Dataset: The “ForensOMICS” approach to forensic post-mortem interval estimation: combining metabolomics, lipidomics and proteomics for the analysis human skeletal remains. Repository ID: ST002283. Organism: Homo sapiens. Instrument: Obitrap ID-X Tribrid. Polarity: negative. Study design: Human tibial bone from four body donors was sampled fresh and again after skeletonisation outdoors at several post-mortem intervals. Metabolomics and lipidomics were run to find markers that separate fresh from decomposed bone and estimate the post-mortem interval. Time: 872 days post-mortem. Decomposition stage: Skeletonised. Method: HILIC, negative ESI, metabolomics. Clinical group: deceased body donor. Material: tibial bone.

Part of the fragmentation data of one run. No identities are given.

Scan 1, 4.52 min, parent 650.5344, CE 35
SMALL PEAKS (below 8%) | 109.1180,174.9549,265.2110,291.1947,332.7930,424.0107
BIG PEAKS (above 33% of base peak) | 590.4770,650.5344

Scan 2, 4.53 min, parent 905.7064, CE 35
SMALL PEAKS (below 8%) | 121.0126,139.9197,344.1401,392.0965,686.1296
MID-SIZE PEAKS (8-33%) | 171.1017,211.1332,281.2477,293.2106,386.8143,623.4479
BIG PEAKS (above 33% of base peak) | 311.2210,905.7050

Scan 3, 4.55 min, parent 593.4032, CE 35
MID-SIZE PEAKS (8-33%) | 109.8813,126.9504,142.8970,143.8321,162.9566,176.9803,224.9533,293.2115,304.9448,449.3754,500.8261
BIG PEAKS (above 33% of base peak) | 281.2477,311.2208,593.3952

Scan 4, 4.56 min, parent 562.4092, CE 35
MID-SIZE PEAKS (8-33%) | 84.0537,102.1020,112.9851,123.8808,237.7343,246.1067,315.1470
BIG PEAKS (above 33% of base peak) | 168.1023,236.1644,279.2314,298.2739,305.6659,403.3211,421.6975

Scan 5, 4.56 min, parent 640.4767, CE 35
MID-SIZE PEAKS (8-33%) | 103.9374,140.1110,227.2009,308.0183,349.3056,393.3132,513.9580,620.1565
BIG PEAKS (above 33% of base peak) | 576.4969

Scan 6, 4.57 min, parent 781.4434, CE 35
MID-SIZE PEAKS (8-33%) | 86.9628,95.8631,105.9604,262.7399,315.8224,351.4146,599.4627,680.2518,769.7999
BIG PEAKS (above 33% of base peak) | 112.9849,281.2471,295.2262,577.4790,645.4678

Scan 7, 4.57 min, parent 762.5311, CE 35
SMALL PEAKS (below 8%) | 132.8989,194.1285,292.9281,297.8432,313.2379
MID-SIZE PEAKS (8-33%) | 498.2333,569.2548,690.6844
BIG PEAKS (above 33% of base peak) | 281.2470,295.2263,577.4812

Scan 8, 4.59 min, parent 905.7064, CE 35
SMALL PEAKS (below 8%) | 311.2386,899.3292
MID-SIZE PEAKS (8-33%) | 252.2746,281.2467,293.2116,500.8587,576.3367,593.4754,611.7739,623.4501,628.2454,673.4750
BIG PEAKS (above 33% of base peak) | 311.2209,905.7054

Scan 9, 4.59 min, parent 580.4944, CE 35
SMALL PEAKS (below 8%) | 100.9673,116.9871,117.9148,160.0583,235.9532,284.2573,372.0865
MID-SIZE PEAKS (8-33%) | 281.2472,283.2537,296.2297,297.2415,298.2450
BIG PEAKS (above 33% of base peak) | 282.2506,580.4979

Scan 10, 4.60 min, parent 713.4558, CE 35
MID-SIZE PEAKS (8-33%) | 146.0387,158.9755,577.4869,643.7712
BIG PEAKS (above 33% of base peak) | 112.9858,281.2492,295.2282,599.4684,645.4737

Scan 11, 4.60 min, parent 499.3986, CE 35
BIG PEAKS (above 33% of base peak) | 227.2007

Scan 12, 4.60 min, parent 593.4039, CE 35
MID-SIZE PEAKS (8-33%) | 74.9477,427.6976
BIG PEAKS (above 33% of base peak) | 91.8615,106.9328,281.2467,311.2221,328.3725

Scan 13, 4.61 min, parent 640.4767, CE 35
MID-SIZE PEAKS (8-33%) | 120.9556,128.0130,162.8624,272.2523,286.2520,360.2520,454.3016
BIG PEAKS (above 33% of base peak) | 227.2013,576.4980

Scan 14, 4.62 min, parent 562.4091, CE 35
SMALL PEAKS (below 8%) | 279.2318,562.4161
MID-SIZE PEAKS (8-33%) | 518.5293
BIG PEAKS (above 33% of base peak) | 298.2738

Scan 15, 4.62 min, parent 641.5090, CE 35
MID-SIZE PEAKS (8-33%) | 130.0592,281.2479
BIG PEAKS (above 33% of base peak) | 313.2365,463.2718,505.3195,595.3687,595.4935

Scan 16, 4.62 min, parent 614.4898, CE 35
MID-SIZE PEAKS (8-33%) | 82.9211
BIG PEAKS (above 33% of base peak) | 124.0378,124.9882,136.8614,177.9296,281.2472,282.2506,296.2298,473.5773,578.4863,614.4865

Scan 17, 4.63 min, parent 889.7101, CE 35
SMALL PEAKS (below 8%) | 139.8273,142.8990
MID-SIZE PEAKS (8-33%) | 200.7760,257.3251,281.2471,295.2263,311.2206,528.1193,593.4762,607.4556,645.0996,690.2775,829.6334
BIG PEAKS (above 33% of base peak) | 889.7090

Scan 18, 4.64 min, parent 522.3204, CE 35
BIG PEAKS (above 33% of base peak) | 112.9848,282.7375,428.7581,433.7274

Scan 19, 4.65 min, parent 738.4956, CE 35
SMALL PEAKS (below 8%) | 93.1176
MID-SIZE PEAKS (8-33%) | 116.9759,125.0436,212.2521,304.2586,380.4113
BIG PEAKS (above 33% of base peak) | 100.9329,115.9200,158.9746

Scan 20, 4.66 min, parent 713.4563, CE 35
MID-SIZE PEAKS (8-33%) | 104.9750,107.8709,145.8592,150.9173,168.8869,277.2174,351.6978,599.4678,678.1302
BIG PEAKS (above 33% of base peak) | 112.9858,281.2493,295.2283,645.4741

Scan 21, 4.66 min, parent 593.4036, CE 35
BIG PEAKS (above 33% of base peak) | 118.8811,136.1496,159.9861,250.2883,281.2470,293.2104,311.2220,461.8357,565.1812,568.9445

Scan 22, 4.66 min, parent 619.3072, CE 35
MID-SIZE PEAKS (8-33%) | 185.8434,192.0850,206.1323,255.2312,269.2107,279.2309,295.2271,312.9024,340.0342
BIG PEAKS (above 33% of base peak) | 100.9331,115.9199,158.9747,281.2474,573.4482

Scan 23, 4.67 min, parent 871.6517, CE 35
SMALL PEAKS (below 8%) | 109.9059,121.1567,125.0010,131.0559,132.8570,196.9921,203.8005,213.0677,236.8292,450.6817
MID-SIZE PEAKS (8-33%) | 168.0426
BIG PEAKS (above 33% of base peak) | 811.6302

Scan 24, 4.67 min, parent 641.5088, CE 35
MID-SIZE PEAKS (8-33%) | 101.1387,116.9358,123.1061,291.6899,319.8454,626.9529
BIG PEAKS (above 33% of base peak) | 281.2476,313.2367,463.2722,505.3192,595.3685,595.4922

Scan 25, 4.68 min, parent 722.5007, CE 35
MID-SIZE PEAKS (8-33%) | 97.0107,99.9378,107.1084,139.1639,140.1804,141.0477,221.2021,354.7751,458.4387,466.3004
BIG PEAKS (above 33% of base peak) | 100.9337,115.9208,158.9757

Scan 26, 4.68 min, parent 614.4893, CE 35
MID-SIZE PEAKS (8-33%) | 115.9114,139.9358
BIG PEAKS (above 33% of base peak) | 107.9045,133.8951,134.8662,193.9854,243.9750,281.2480,332.2210,450.5422,578.4835,614.4933

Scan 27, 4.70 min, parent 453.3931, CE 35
SMALL PEAKS (below 8%) | 358.7285
MID-SIZE PEAKS (8-33%) | 159.1920,180.9114,180.9720,196.9816,201.8172,248.8986,316.8855
BIG PEAKS (above 33% of base peak) | 112.9850,227.2006,248.9593

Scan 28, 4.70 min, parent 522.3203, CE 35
BIG PEAKS (above 33% of base peak) | 78.0439,105.9563,121.8761,123.9677,127.9562,226.0319,412.1179

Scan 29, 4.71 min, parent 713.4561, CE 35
MID-SIZE PEAKS (8-33%) | 221.1546,223.0335,240.8659,243.8892,372.2592,413.3862,577.4821,599.4664,645.5172
BIG PEAKS (above 33% of base peak) | 112.9857,281.2491,295.2287,645.4724

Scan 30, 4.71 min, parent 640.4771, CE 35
BIG PEAKS (above 33% of base peak) | 88.1141,91.9605,124.8737,173.0662,199.8616,219.2672,360.2516

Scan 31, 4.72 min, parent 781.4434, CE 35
MID-SIZE PEAKS (8-33%) | 112.9850,135.9627,169.9237,274.1913,295.2262,311.7077,349.2338,503.5943,514.8698,577.4808,599.4703,657.4440
BIG PEAKS (above 33% of base peak) | 281.2473,645.4683

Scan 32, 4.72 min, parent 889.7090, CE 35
MID-SIZE PEAKS (8-33%) | 170.9737,244.2183,281.2480,293.2103,295.3619,297.2415,297.3671,312.1522,408.2094,563.1828,606.3740,607.4556
BIG PEAKS (above 33% of base peak) | 311.2209,889.7084

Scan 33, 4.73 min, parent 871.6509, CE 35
SMALL PEAKS (below 8%) | 115.1083,124.9464,135.1024,186.1867,395.0233,592.7243,749.9869
MID-SIZE PEAKS (8-33%) | 168.0419
BIG PEAKS (above 33% of base peak) | 811.6300

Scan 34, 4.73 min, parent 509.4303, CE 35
MID-SIZE PEAKS (8-33%) | 107.1318,227.2265,336.2229
BIG PEAKS (above 33% of base peak) | 174.9549,199.1797,304.9132,463.4257

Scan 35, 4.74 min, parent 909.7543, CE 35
MID-SIZE PEAKS (8-33%) | 124.9914,150.0282,155.1463,160.0648,220.0665,233.7670,234.8005,295.7564,343.3571,382.4369,575.4672
BIG PEAKS (above 33% of base peak) | 281.2469,295.2270,577.4811

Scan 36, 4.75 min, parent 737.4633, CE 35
MID-SIZE PEAKS (8-33%) | 85.0756,108.8818,159.0872,160.1659,175.9526,363.2009,364.8727,369.0064,526.1475,605.2038
BIG PEAKS (above 33% of base peak) | 100.9329,115.9200,158.9744

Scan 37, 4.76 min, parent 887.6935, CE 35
MID-SIZE PEAKS (8-33%) | 93.1161,101.0914,117.0869,150.9830,180.9953,229.2122,311.2225,520.8956
BIG PEAKS (above 33% of base peak) | 887.6934

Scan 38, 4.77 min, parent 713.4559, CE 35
MID-SIZE PEAKS (8-33%) | 93.9587,125.0006,221.7788,292.9662,313.2376,322.3384,355.0146,577.4860,599.4686,672.6477
BIG PEAKS (above 33% of base peak) | 112.9857,281.2491,295.2281,645.4733

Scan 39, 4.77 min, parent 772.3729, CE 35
MID-SIZE PEAKS (8-33%) | 85.8853,131.8625,296.7856,316.2272,333.3052,351.8428,461.3606
BIG PEAKS (above 33% of base peak) | 100.9330,115.9202,158.9745,462.2846,594.3805,726.4804

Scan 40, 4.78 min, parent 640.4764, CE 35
BIG PEAKS (above 33% of base peak) | 115.9454,147.8752,162.9553,328.3389,416.4182,480.5855,486.5699

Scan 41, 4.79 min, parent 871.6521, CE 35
SMALL PEAKS (below 8%) | 114.9615,226.9157,282.0608,323.3460,332.1426,411.0628,438.9100,443.1868,467.2112,596.0727,643.7858,769.9747
MID-SIZE PEAKS (8-33%) | 168.0423
BIG PEAKS (above 33% of base peak) | 811.6302

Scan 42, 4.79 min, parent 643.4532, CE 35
MID-SIZE PEAKS (8-33%) | 276.9894,289.7205,293.2109,336.3373,465.2727,507.3180,575.4658,597.3698
BIG PEAKS (above 33% of base peak) | 281.2473,311.2220,643.4540

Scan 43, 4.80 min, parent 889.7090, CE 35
MID-SIZE PEAKS (8-33%) | 107.1274,177.0982,241.7947,253.0422,262.1391,281.2463,293.2104,295.2256,322.3345,360.8340,607.4540,635.1569
BIG PEAKS (above 33% of base peak) | 311.2214,889.7096

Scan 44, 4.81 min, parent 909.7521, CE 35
MID-SIZE PEAKS (8-33%) | 212.9845,243.0284,272.1737,295.2273,354.9572,486.8993,522.1638,639.0777,685.1104,705.4240,813.1678,848.5399
BIG PEAKS (above 33% of base peak) | 281.2471,577.4811

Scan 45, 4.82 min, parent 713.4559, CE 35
MID-SIZE PEAKS (8-33%) | 87.9924,129.1169,186.8660,199.0790,277.2180,278.7594,348.1734,527.8837,577.4814,599.4682
BIG PEAKS (above 33% of base peak) | 112.9857,281.2489,295.2286,645.4734

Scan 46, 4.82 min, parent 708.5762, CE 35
BIG PEAKS (above 33% of base peak) | 106.8691,109.9809,115.9205,119.0037,119.9676,124.9494,350.9833,551.2893,645.3378,662.4429,679.4504

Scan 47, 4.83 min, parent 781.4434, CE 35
MID-SIZE PEAKS (8-33%) | 107.1299,148.1469
BIG PEAKS (above 33% of base peak) | 112.9850,185.0531,190.1302,222.0586,281.2464,402.0850,415.6842,467.5365,599.4611,608.6097,623.7785,645.4707

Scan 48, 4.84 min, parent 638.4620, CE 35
BIG PEAKS (above 33% of base peak) | 105.9784,106.8997,112.9847,233.9579,244.7337,286.3310,365.2821,485.6887,535.3661,551.7887,632.3121

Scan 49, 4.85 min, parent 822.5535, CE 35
MID-SIZE PEAKS (8-33%) | 136.0560,148.8248,148.8556,156.8934,260.0648,358.9687,376.8724,415.4512,469.3799,508.9080,734.8344
BIG PEAKS (above 33% of base peak) | 100.9330,115.9202,158.9745

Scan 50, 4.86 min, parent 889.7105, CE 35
SMALL PEAKS (below 8%) | 94.0018,104.9751
MID-SIZE PEAKS (8-33%) | 125.0336,152.0755,167.0252,280.0808,281.2470,295.2259,311.2202,372.1256,439.1340,607.4544
BIG PEAKS (above 33% of base peak) | 889.7096

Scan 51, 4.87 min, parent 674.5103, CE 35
SMALL PEAKS (below 8%) | 83.9976,87.9491,155.0374,156.8598,157.1038,374.2692,394.4477,599.0914
MID-SIZE PEAKS (8-33%) | 155.0106
BIG PEAKS (above 33% of base peak) | 674.5107

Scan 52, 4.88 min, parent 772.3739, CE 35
MID-SIZE PEAKS (8-33%) | 124.9996,129.9702,215.9938,250.8553,300.1057,329.9549,417.0844,620.1248
BIG PEAKS (above 33% of base peak) | 100.9329,115.9200,158.9745,462.2860,594.3807,726.4776

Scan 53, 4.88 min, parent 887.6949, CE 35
MID-SIZE PEAKS (8-33%) | 127.0709,138.9059,161.9303,293.2106,295.2251,328.0748,395.4448,408.2046,798.3479
BIG PEAKS (above 33% of base peak) | 281.2470,311.2215,605.4406,887.6928

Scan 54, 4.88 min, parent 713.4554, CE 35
MID-SIZE PEAKS (8-33%) | 171.1023,293.2118,295.2282,343.2035,419.4323,459.2368,495.9462,577.9639,671.6162
BIG PEAKS (above 33% of base peak) | 112.9858,281.2494,645.4741

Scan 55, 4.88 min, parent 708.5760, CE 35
BIG PEAKS (above 33% of base peak) | 228.8307,381.3475,432.1940,512.2656,536.3995,613.4586,662.4395,703.5210

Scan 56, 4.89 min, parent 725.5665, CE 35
BIG PEAKS (above 33% of base peak) | 156.9429,158.9337,547.7145,583.1451

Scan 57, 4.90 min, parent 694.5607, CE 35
BIG PEAKS (above 33% of base peak) | 99.1350,224.9046,281.2470,291.1653,330.0975,385.2844

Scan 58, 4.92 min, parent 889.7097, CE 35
SMALL PEAKS (below 8%) | 95.1285,115.9373,136.8402
MID-SIZE PEAKS (8-33%) | 275.9084,281.2471,293.2117,295.2256,311.2208,350.6632,352.0270,593.4722,682.6705
BIG PEAKS (above 33% of base peak) | 889.7087

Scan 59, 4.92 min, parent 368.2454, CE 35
SMALL PEAKS (below 8%) | 91.0427
MID-SIZE PEAKS (8-33%) | 156.9979,182.1071,183.0496,199.0444,232.8629,252.1064,266.0142,268.0657,331.8491
BIG PEAKS (above 33% of base peak) | 224.0763,296.0968,324.0917

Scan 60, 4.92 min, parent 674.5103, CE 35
SMALL PEAKS (below 8%) | 210.0422,435.7687
MID-SIZE PEAKS (8-33%) | 155.0107,259.0218,334.1029
BIG PEAKS (above 33% of base peak) | 674.5107

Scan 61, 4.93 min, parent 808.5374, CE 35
MID-SIZE PEAKS (8-33%) | 112.0680,115.9199,141.0382,178.9489,223.1242,489.5488,630.3113,735.4151
BIG PEAKS (above 33% of base peak) | 100.9330,158.9744,356.1674,663.2410

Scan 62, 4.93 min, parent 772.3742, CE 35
MID-SIZE PEAKS (8-33%) | 158.8624,198.1100,225.0709,246.0460,280.1187,360.8897,366.0721,538.0850
BIG PEAKS (above 33% of base peak) | 100.9330,115.9198,158.9745,462.2845,594.3809,726.4792

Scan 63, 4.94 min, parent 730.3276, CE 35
MID-SIZE PEAKS (8-33%) | 95.1140,123.1327,157.0199,158.9753,206.8125,242.8951,311.8434,333.3967,524.2305
BIG PEAKS (above 33% of base peak) | 100.9336,462.2880,552.3385,594.3857,684.4355

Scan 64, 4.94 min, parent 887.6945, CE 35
MID-SIZE PEAKS (8-33%) | 113.9382,115.9898,156.8303,293.2108,307.7891,311.2216,476.5661,605.4388,755.0403,846.9647
BIG PEAKS (above 33% of base peak) | 281.2467,887.6958

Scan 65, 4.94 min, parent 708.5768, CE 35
BIG PEAKS (above 33% of base peak) | 91.0552,112.9855,122.8345,130.9133,138.9507,184.1408,262.8424,281.2479,342.1356,342.7969,375.1347,442.8539,513.3451,643.4581

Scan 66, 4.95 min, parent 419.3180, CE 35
MID-SIZE PEAKS (8-33%) | 193.7866,273.3132
BIG PEAKS (above 33% of base peak) | 89.0239,148.9561,190.1567,357.2822,374.1809,390.6881

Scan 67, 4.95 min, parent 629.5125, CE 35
MID-SIZE PEAKS (8-33%) | 128.1100,182.9884,215.9334,343.2476,347.2589,409.8177,433.5012,523.9730,545.4435,579.3611
BIG PEAKS (above 33% of base peak) | 281.2470,297.2420,331.2632,629.5136

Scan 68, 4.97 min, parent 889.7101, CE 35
MID-SIZE PEAKS (8-33%) | 107.1163,124.9420,196.1599,241.9772,281.2470,295.2262,313.2366,343.9962,607.4542,744.9301,815.6664,829.6399
BIG PEAKS (above 33% of base peak) | 311.2214,889.7082

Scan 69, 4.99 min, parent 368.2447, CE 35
MID-SIZE PEAKS (8-33%) | 128.1148,129.0378,181.0342,183.0497,199.0445,251.9983,264.0330,280.1243,347.2638
BIG PEAKS (above 33% of base peak) | 224.0760,296.0966,324.0919

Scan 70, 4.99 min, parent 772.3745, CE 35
MID-SIZE PEAKS (8-33%) | 124.9861,173.8106,175.2030,316.0991,322.9045,408.1120,719.5182
BIG PEAKS (above 33% of base peak) | 100.9330,115.9200,158.9747,462.2839,594.3817,675.5041,726.4781

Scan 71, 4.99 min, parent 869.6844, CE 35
MID-SIZE PEAKS (8-33%) | 130.0404,131.0674,133.8617,141.8670,168.0419,212.8609,279.2319,283.9451,820.6315,869.6856
BIG PEAKS (above 33% of base peak) | 809.6150

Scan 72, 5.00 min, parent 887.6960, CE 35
MID-SIZE PEAKS (8-33%) | 109.0303,109.1375,171.9587,390.7140,571.7162
BIG PEAKS (above 33% of base peak) | 281.2474,501.5772,605.4395,827.6242,852.6357,887.6973

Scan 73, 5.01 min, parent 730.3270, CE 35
MID-SIZE PEAKS (8-33%) | 141.1360,179.0730,227.1745,245.2967,246.8166,560.0720
BIG PEAKS (above 33% of base peak) | 100.9337,115.9207,158.9756,462.2882,552.3403,594.3836,684.4368

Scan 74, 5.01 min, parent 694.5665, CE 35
BIG PEAKS (above 33% of base peak) | 112.9850,174.0134,181.7873,269.0099,281.2475,512.0841

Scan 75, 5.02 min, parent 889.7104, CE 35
SMALL PEAKS (below 8%) | 94.8647,96.1091
MID-SIZE PEAKS (8-33%) | 170.9859,175.1372,258.1761,309.2037,311.2213,607.4524,829.6461
BIG PEAKS (above 33% of base peak) | 281.2475,889.7092

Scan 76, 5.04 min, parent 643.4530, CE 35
MID-SIZE PEAKS (8-33%) | 124.9885,176.1685,275.2002,293.2106,311.2218,465.2693
BIG PEAKS (above 33% of base peak) | 281.2474,575.4652,643.4539

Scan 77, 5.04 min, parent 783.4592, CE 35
SMALL PEAKS (below 8%) | 94.8909
MID-SIZE PEAKS (8-33%) | 93.1103,100.9706,112.9850,143.1324,224.8247,230.9185,448.3380
BIG PEAKS (above 33% of base peak) | 281.2474,297.2421,647.4838

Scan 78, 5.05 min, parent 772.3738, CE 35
MID-SIZE PEAKS (8-33%) | 115.9200,176.9928,204.0034,286.1227,323.7962,334.1210,377.9043,402.8356,633.1136
BIG PEAKS (above 33% of base peak) | 100.9330,158.9747,462.2841,594.3794,726.4795

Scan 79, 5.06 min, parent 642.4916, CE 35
MID-SIZE PEAKS (8-33%) | 215.9168,247.7460,473.4526,487.2089
BIG PEAKS (above 33% of base peak) | 365.1288,464.2749,506.3202,596.3706,642.4835

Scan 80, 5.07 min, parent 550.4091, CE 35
MID-SIZE PEAKS (8-33%) | 73.8825,195.8038
BIG PEAKS (above 33% of base peak) | 99.0666,255.2315,256.2354,275.9380,281.2470,290.7900,311.2206,418.3272,438.7680

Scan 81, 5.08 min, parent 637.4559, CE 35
BIG PEAKS (above 33% of base peak) | 105.8618,112.9856,158.9749,186.0895,499.4559,601.0547

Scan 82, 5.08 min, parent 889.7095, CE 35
MID-SIZE PEAKS (8-33%) | 272.2813,281.2472,295.2263,439.6765,561.8047,580.6027,607.4532,624.6900,709.6840,811.6322,826.0687,829.6372
BIG PEAKS (above 33% of base peak) | 311.2207,889.7079

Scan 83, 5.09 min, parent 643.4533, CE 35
SMALL PEAKS (below 8%) | 107.0548,124.8695,125.9503,201.8485,258.2460,275.2005,597.3693
MID-SIZE PEAKS (8-33%) | 171.1020,293.2109,311.2222,507.3188
BIG PEAKS (above 33% of base peak) | 281.2474,575.4667,643.4539

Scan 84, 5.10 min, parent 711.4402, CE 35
MID-SIZE PEAKS (8-33%) | 107.0882,115.0814,169.1689,221.1370,338.7081,620.5702,645.1870,647.3334,665.4579,671.3018
BIG PEAKS (above 33% of base peak) | 112.9858,281.2491,311.2216,643.4589

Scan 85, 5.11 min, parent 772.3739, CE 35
MID-SIZE PEAKS (8-33%) | 112.1209,192.0603,218.1434,275.7992,276.2455,375.2762,454.4708,553.2874
BIG PEAKS (above 33% of base peak) | 100.9329,115.9199,158.9744,462.2830,594.3806,726.4763

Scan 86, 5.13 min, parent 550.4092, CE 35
BIG PEAKS (above 33% of base peak) | 132.1131,255.2322,256.2349,277.7008,281.2479,504.4377

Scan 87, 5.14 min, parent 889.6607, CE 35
MID-SIZE PEAKS (8-33%) | 212.1163,281.2471,295.2262,299.7461,311.2208,338.4166,343.9395,607.4540,658.3263,699.5059,706.3683
BIG PEAKS (above 33% of base peak) | 168.0423,811.6302,829.6413

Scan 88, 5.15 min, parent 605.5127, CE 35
MID-SIZE PEAKS (8-33%) | 116.0207,179.1147,279.2323,341.2679,389.7450,516.3737
BIG PEAKS (above 33% of base peak) | 100.9330,115.9202,158.9745,281.2473,323.2578,605.5135

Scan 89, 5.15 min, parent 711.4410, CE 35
MID-SIZE PEAKS (8-33%) | 107.0478,117.0690,131.8889,293.2115,324.2863,350.2668,584.6292
BIG PEAKS (above 33% of base peak) | 112.9858,281.2487,643.4568

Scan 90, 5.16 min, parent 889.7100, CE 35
MID-SIZE PEAKS (8-33%) | 279.2316,281.2475,311.2217,410.4709,531.1602,607.4544,623.7617,645.4576,828.1580
BIG PEAKS (above 33% of base peak) | 168.0422,699.5056,811.6297,829.6407,889.7090

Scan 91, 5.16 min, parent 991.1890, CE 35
BIG PEAKS (above 33% of base peak) | 100.9330,115.0718,115.8859,145.8785,158.9750,159.8204,182.9978,200.1448,262.2297,285.2648,361.7865,365.9447,509.9146,574.9523
